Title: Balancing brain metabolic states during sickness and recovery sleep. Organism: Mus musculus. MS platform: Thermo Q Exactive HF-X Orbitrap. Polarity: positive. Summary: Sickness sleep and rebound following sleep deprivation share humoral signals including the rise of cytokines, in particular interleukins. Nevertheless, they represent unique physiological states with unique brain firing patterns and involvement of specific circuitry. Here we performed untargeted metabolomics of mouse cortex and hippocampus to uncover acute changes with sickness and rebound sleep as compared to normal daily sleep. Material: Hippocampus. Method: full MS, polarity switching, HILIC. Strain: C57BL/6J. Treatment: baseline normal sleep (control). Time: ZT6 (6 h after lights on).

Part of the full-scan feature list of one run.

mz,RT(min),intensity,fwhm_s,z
114.066,19.05,5.9e6,26,-
130.050,19.05,4.5e6,24,1
129.091,19.05,1.0e6,288,-
86.060,19.07,1.2e6,6,-
396.898,19.07,4.0e5,19,-
136.061,19.09,2.2e6,5,-
123.040,19.09,4.9e5,162,-
253.964,19.09,3.3e5,50,-
416.872,19.09,2.8e5,24,-
143.039,19.11,4.6e5,63,-
119.039,19.11,4.1e5,45,-
176.055,19.13,1.4e6,69,-
212.069,19.13,2.9e5,25,-
194.084,19.18,4.1e6,14,-
104.070,19.20,4.4e6,41,-
223.063,19.20,1.2e6,11,1
254.948,19.20,6.8e5,36,-
271.974,19.20,3.0e5,29,-
220.934,19.22,7.7e5,20,-
236.937,19.22,4.8e5,62,-
234.185,19.24,7.6e5,13,-
161.096,19.24,7.0e5,14,-
220.133,19.24,3.9e5,11,-
201.148,19.24,3.7e5,11,-
212.089,19.24,3.2e5,10,-
229.179,19.24,3.1e5,10,-
310.200,19.24,2.6e5,10,-
488.393,19.26,4.1e6,10,1
276.930,19.26,5.2e5,23,-
355.283,19.28,4.3e6,11,1
327.252,19.28,4.1e6,9,1
132.102,19.28,2.9e6,37,1
136.061,19.28,2.1e6,123,-
663.452,19.30,1.4e6,10,1
419.314,19.30,4.6e5,13,1
275.175,19.30,4.0e5,10,-
228.195,19.32,1.1e6,11,1
191.085,19.32,5.8e5,9,1
680.478,19.32,4.3e5,10,1
282.278,19.32,3.9e5,8,-
284.294,19.32,3.9e5,44,-
256.263,19.32,3.4e5,9,-
544.456,19.34,4.3e6,10,1
247.180,19.34,1.8e6,8,1
233.189,19.34,1.7e6,8,1
383.314,19.34,1.1e6,11,1
224.200,19.34,9.1e5,10,1
250.179,19.34,6.1e5,10,-
228.232,19.34,6.0e5,9,1
200.200,19.34,4.5e5,8,-
310.309,19.34,3.6e5,9,-
447.345,19.34,3.0e5,11,-
210.185,19.34,2.9e5,11,-
647.457,19.36,1.9e6,8,1
572.487,19.36,1.2e6,10,1
249.195,19.36,6.2e5,9,-
219.047,19.36,4.1e5,10,-
172.169,19.36,3.9e5,10,-
205.158,19.36,3.4e5,9,-
222.185,19.36,3.1e5,9,-
186.185,19.36,3.0e5,11,-
268.014,19.37,3.5e5,9,-
191.143,19.37,3.2e5,9,-
311.163,19.37,3.1e5,9,-
236.073,19.37,3.1e5,9,-
313.119,19.37,2.7e5,13,-
144.982,19.39,2.2e6,17,1
250.987,19.39,1.2e6,8,-
122.096,19.39,6.9e5,11,-
128.107,19.43,4.7e6,11,-
124.087,19.45,2.2e6,22,-
195.112,19.47,4.5e5,11,-
88.075,19.49,6.0e6,14,-
128.107,19.53,5.2e6,7,-
128.107,19.58,4.7e6,8,-
114.066,19.62,5.1e6,34,-
239.138,19.66,2.9e6,16,-
114.066,19.70,4.9e6,8,-
194.084,19.78,2.2e6,6,-
114.066,19.80,5.0e6,6,-
124.087,19.80,3.0e6,16,-
202.180,19.80,5.2e5,52,1
239.138,19.85,2.8e6,11,-
104.070,19.85,2.4e6,11,-
902.814,19.85,1.3e6,37,1
876.799,19.85,3.7e5,36,1
178.986,19.89,2.6e5,153,-
124.087,19.91,3.5e6,6,-
114.066,19.95,5.6e6,10,-
88.075,20.04,5.6e6,7,-
124.096,20.08,1.7e6,110,-
128.107,20.14,5.6e6,24,-
124.087,20.14,4.4e6,14,-
114.066,20.16,5.8e6,10,-
149.023,20.18,6.0e6,46,-
88.075,20.20,5.8e6,13,-
239.138,20.22,2.9e6,5,-
88.075,20.27,5.6e6,5,-
114.066,20.31,5.6e6,13,-
88.075,20.39,5.8e6,5,-
239.138,20.41,3.5e6,11,-
85.076,20.41,1.9e6,5,-
98.071,20.41,7.9e5,5,-
101.071,20.41,5.7e5,5,-
99.055,20.41,5.4e5,5,-
112.087,20.41,4.3e5,5,-
110.071,20.41,4.1e5,5,-
88.075,20.45,5.6e6,7,-
239.138,20.50,3.5e6,10,-
88.075,20.54,5.8e6,9,-
98.071,20.64,7.0e5,3,-
112.087,20.64,6.2e5,3,-
85.076,20.64,5.4e5,3,-
110.071,20.64,4.5e5,5,-
122.071,20.64,3.3e5,5,-
97.076,20.64,3.1e5,3,-
88.075,20.68,5.9e6,10,-
239.138,20.71,3.9e6,10,-
125.071,20.71,2.7e6,31,-
112.087,20.81,5.2e5,5,-
85.076,20.81,4.2e5,5,-
122.071,20.81,3.4e5,5,-
88.075,20.85,5.9e6,7,-
114.066,20.85,5.5e6,8,-
88.075,20.89,5.9e6,8,-
85.076,20.89,1.1e6,5,-
194.084,20.91,1.3e6,11,-
239.138,20.94,4.4e6,11,-
114.066,20.96,5.6e6,6,-
88.075,20.98,5.9e6,9,-
85.076,20.98,1.3e6,5,-
125.071,21.10,3.5e6,24,-
194.084,21.10,1.5e6,7,-
114.066,21.12,5.7e6,11,-
239.138,21.13,4.5e6,13,-
239.138,21.23,4.5e6,7,-
194.084,21.23,1.4e6,8,-
114.066,21.25,5.3e6,10,-
85.076,21.29,4.7e5,5,-
114.066,21.33,5.3e6,7,-
114.066,21.40,5.9e6,10,-
85.076,21.40,6.7e5,6,-
112.087,21.40,5.6e5,5,-
97.076,21.40,4.3e5,5,-
122.071,21.40,3.7e5,10,-
125.071,21.44,4.2e6,47,-
104.070,21.44,2.5e6,79,-
239.138,21.46,4.8e6,23,-
166.097,21.46,1.4e6,271,-
194.084,21.48,1.6e6,15,-
114.066,21.61,5.7e6,31,-
194.084,21.63,1.6e6,8,-
85.076,21.69,1.8e6,5,-
110.071,21.69,5.3e5,5,-
112.087,21.69,4.9e5,5,-
76.039,21.69,2.6e5,5,-
104.070,21.78,2.7e6,5,-
98.071,21.78,1.4e6,5,-
113.071,21.78,9.5e5,5,-
140.082,21.78,9.4e5,5,-
84.055,21.78,7.5e5,5,-
73.076,21.78,6.1e5,5,-
126.066,21.78,3.6e5,5,-
117.066,21.78,3.5e5,8,-
138.066,21.78,3.4e5,5,-
137.082,21.78,3.3e5,5,-
152.082,21.78,2.7e5,9,-
135.101,21.84,3.1e6,145,-
85.076,21.86,7.6e5,5,-
239.138,21.94,4.8e6,13,-
171.112,21.94,3.1e6,66,-
104.070,21.94,2.6e6,8,-
217.106,21.94,2.2e6,81,-
132.102,21.94,1.3e6,8,-
98.071,21.96,1.1e6,5,-
112.087,21.96,8.2e5,5,-
85.076,21.96,5.5e5,5,-
194.084,22.05,1.9e6,25,-
85.076,22.11,1.2e6,5,-
130.159,22.15,1.2e6,131,-
85.076,22.22,3.1e6,5,-
194.084,22.22,2.1e6,8,-
98.071,22.22,1.4e6,5,-
112.087,22.22,9.3e5,5,-
110.071,22.22,8.3e5,5,-
140.082,22.22,6.9e5,5,-
122.071,22.22,6.1e5,5,-
97.076,22.22,5.7e5,5,-
137.082,22.22,4.4e5,6,-
136.087,22.22,3.6e5,5,-
76.039,22.22,2.9e5,6,-
101.034,22.22,2.8e5,5,-
128.082,22.22,2.8e5,9,-
114.066,22.28,5.6e6,33,-
239.138,22.28,5.0e6,34,-
98.071,22.34,2.4e6,5,-
112.087,22.34,1.3e6,5,-
110.071,22.34,1.2e6,3,-
140.082,22.34,1.1e6,5,-
113.071,22.34,1.0e6,5,-
122.071,22.34,9.7e5,5,-
84.055,22.34,8.3e5,5,-
137.082,22.34,8.3e5,3,-
97.076,22.34,6.8e5,5,-
126.066,22.34,4.7e5,5,-
138.066,22.34,4.7e5,5,-
123.066,22.34,4.2e5,5,-
125.082,22.34,4.1e5,5,-
136.087,22.34,4.1e5,5,-
152.082,22.34,4.1e5,5,-
165.077,22.34,3.9e5,7,-
95.060,22.34,3.8e5,6,-
128.082,22.34,3.1e5,5,-
154.097,22.34,3.1e5,5,-
127.086,22.34,3.1e5,5,-
167.092,22.34,2.9e5,5,-
156.076,22.34,2.8e5,5,-
109.076,22.34,2.7e5,6,-
85.076,22.36,1.2e6,3,-
194.084,22.43,2.1e6,11,-
104.070,22.45,3.1e6,26,-
130.159,22.47,1.6e6,26,-
152.128,22.51,2.1e6,197,-
194.084,22.53,2.2e6,7,-
85.076,22.55,2.5e6,5,-
98.071,22.55,1.0e6,5,-
103.086,22.55,8.8e5,9,-
112.087,22.55,7.6e5,5,-
110.071,22.55,5.8e5,5,-
97.076,22.55,3.7e5,5,-
76.039,22.55,3.6e5,7,-
122.071,22.55,2.8e5,7,-
125.082,22.55,2.7e5,5,-
239.138,22.60,4.9e6,6,-
239.138,22.68,4.9e6,9,-
85.076,22.68,2.6e6,6,-
103.086,22.68,8.5e5,6,-
76.039,22.68,2.9e5,9,-
110.071,22.70,5.5e5,8,-
98.071,22.72,1.0e6,7,-
194.084,22.83,2.5e6,14,-
85.076,22.89,1.5e6,5,-
98.071,22.89,1.1e6,5,-
103.086,22.89,4.9e5,7,-
110.071,22.89,4.7e5,5,-
239.138,22.91,5.3e6,18,-
85.076,23.08,7.5e5,5,-
194.084,23.12,2.6e6,9,-
85.076,23.21,1.6e6,6,-
103.086,23.21,4.5e5,7,-
86.060,23.23,1.0e6,150,-
194.084,23.35,2.8e6,14,-
132.102,23.37,1.5e6,178,-
124.097,23.37,1.2e6,6,-
239.138,23.38,5.0e6,22,-
104.070,23.38,4.1e6,19,-
130.159,23.38,2.1e6,49,-
239.138,23.50,4.7e6,9,-
194.084,23.50,2.9e6,5,-
98.071,23.50,1.2e6,8,-
85.076,23.56,1.1e6,5,-
112.087,23.56,9.8e5,8,-
110.071,23.56,7.6e5,5,-
122.071,23.56,4.9e5,7,-
97.076,23.56,4.3e5,8,-
125.082,23.56,2.7e5,10,-
194.084,23.59,3.1e6,6,-
114.066,23.67,5.0e6,15,-
140.082,23.67,4.3e5,10,-
239.138,23.69,4.8e6,11,-
171.112,23.69,4.6e6,107,-
104.070,23.69,4.4e6,23,-
114.066,23.78,4.5e6,18,-
85.076,23.92,2.9e6,5,-
118.086,23.92,2.4e6,49,-
103.086,23.92,8.5e5,6,-
112.087,23.92,6.8e5,8,-
110.071,23.92,5.2e5,8,-
76.039,23.92,2.8e5,7,-
87.055,23.92,2.7e5,7,-
171.112,23.94,4.4e6,15,-
194.084,23.94,3.3e6,23,-
98.071,23.94,1.1e6,8,-
84.055,23.94,4.5e5,10,-
137.082,23.94,3.4e5,6,-
138.066,23.94,2.6e5,9,-
122.071,23.97,4.7e5,7,-
163.132,24.11,8.6e5,938,-
114.066,24.13,4.8e6,29,-
239.138,24.13,4.7e6,18,-
190.107,24.13,1.5e6,99,-
85.076,24.13,1.5e6,5,-
103.086,24.13,6.7e5,8,-
194.084,24.15,3.5e6,10,-
171.112,24.26,4.8e6,18,-
98.071,24.26,1.5e6,5,-
140.081,24.26,6.7e5,5,-
137.082,24.26,3.3e5,7,-
179.092,24.26,3.1e5,13,-
152.081,24.26,3.0e5,6,-
124.097,24.28,1.2e6,6,1
118.086,24.35,3.3e6,23,-
154.990,24.35,3.3e5,7,-
104.070,24.37,4.8e6,24,-
85.076,24.39,5.2e5,5,-
194.084,24.41,3.6e6,18,-
130.159,24.43,2.7e6,63,-
104.070,24.45,4.7e6,8,-
239.138,24.45,4.7e6,10,-
118.086,24.45,3.6e6,9,-
171.112,24.58,4.9e6,18,-
194.084,24.58,3.9e6,10,-
130.159,24.60,2.9e6,10,-
104.070,24.62,5.0e6,7,-
239.138,24.62,4.7e6,10,-
112.087,24.64,7.5e5,9,-
110.071,24.64,5.0e5,9,-
239.138,24.68,4.6e6,11,-
126.102,24.68,4.7e5,8,-
85.076,24.72,1.5e6,5,-
194.084,24.77,4.1e6,6,-
103.086,24.81,6.2e5,5,-
126.102,24.81,5.0e5,6,-
76.039,24.81,2.8e5,7,-
85.076,24.83,1.8e6,3,-
98.071,24.87,2.2e6,7,-
140.082,24.87,1.2e6,5,-
84.055,24.87,1.0e6,6,-
113.071,24.87,9.5e5,7,-
112.087,24.87,9.1e5,7,-
137.082,24.87,6.0e5,5,-
73.076,24.87,5.6e5,26,-
122.071,24.87,5.4e5,7,-
123.066,24.87,5.0e5,5,-
152.082,24.87,5.0e5,5,-
179.092,24.87,4.9e5,8,-
126.066,24.87,4.8e5,5,-
165.077,24.87,4.7e5,7,-
138.066,24.87,4.6e5,5,-
97.076,24.87,4.2e5,8,-
156.076,24.87,4.0e5,9,-
136.087,24.87,3.9e5,7,-
117.066,24.87,3.9e5,5,-
125.082,24.87,3.6e5,7,-
163.097,24.87,3.5e5,6,-
87.055,24.87,3.2e5,8,-
128.082,24.87,3.2e5,9,-
149.082,24.87,3.1e5,6,-
167.092,24.87,3.0e5,6,-
155.092,24.87,3.0e5,7,-
130.159,24.89,2.9e6,8,-
104.070,24.96,5.1e6,15,-
85.076,24.98,1.4e6,5,-
103.086,24.98,3.4e5,9,-
171.112,25.04,5.3e6,54,-
239.138,25.04,4.8e6,22,-
118.086,25.04,3.9e6,32,-
132.102,25.04,1.5e6,39,-
190.107,25.06,1.9e6,49,-
110.071,25.08,4.9e5,5,-
111.091,25.08,2.8e5,8,-
194.084,25.10,4.2e6,9,-
118.086,25.10,3.7e6,8,-
212.089,25.21,2.7e5,47,-
194.084,25.23,4.3e6,13,-
239.138,25.27,4.8e6,18,-
104.070,25.29,5.5e6,7,-
85.076,25.36,7.0e5,5,-
112.087,25.42,1.0e6,5,-
137.082,25.42,4.5e5,6,-
123.066,25.42,4.2e5,8,-
149.082,25.42,3.0e5,11,-
111.091,25.42,2.9e5,6,-
212.098,25.44,5.6e5,9,-
104.070,25.46,5.4e6,10,-
194.084,25.46,4.2e6,6,-
111.080,25.50,2.7e5,200,-
86.060,25.51,1.1e6,129,-
194.084,25.55,4.7e6,10,-
85.076,25.67,2.4e6,5,-
98.071,25.67,1.9e6,5,-
112.087,25.67,1.8e6,5,-
110.071,25.67,1.2e6,5,-
122.071,25.67,8.2e5,5,-
97.076,25.67,7.6e5,5,-
140.082,25.67,7.6e5,5,-
103.086,25.67,7.4e5,5,-
84.055,25.67,6.5e5,5,-
137.082,25.67,5.7e5,7,-
136.087,25.67,4.6e5,5,-
163.097,25.67,4.2e5,6,-
149.082,25.67,2.8e5,5,-
166.097,25.69,1.3e6,60,-
137.082,25.82,4.2e5,5,-
126.066,25.82,3.3e5,5,-
83.060,25.91,1.9e6,27,-
98.071,25.91,1.7e6,5,-
85.076,25.91,1.7e6,5,-
103.086,25.91,4.4e5,5,-
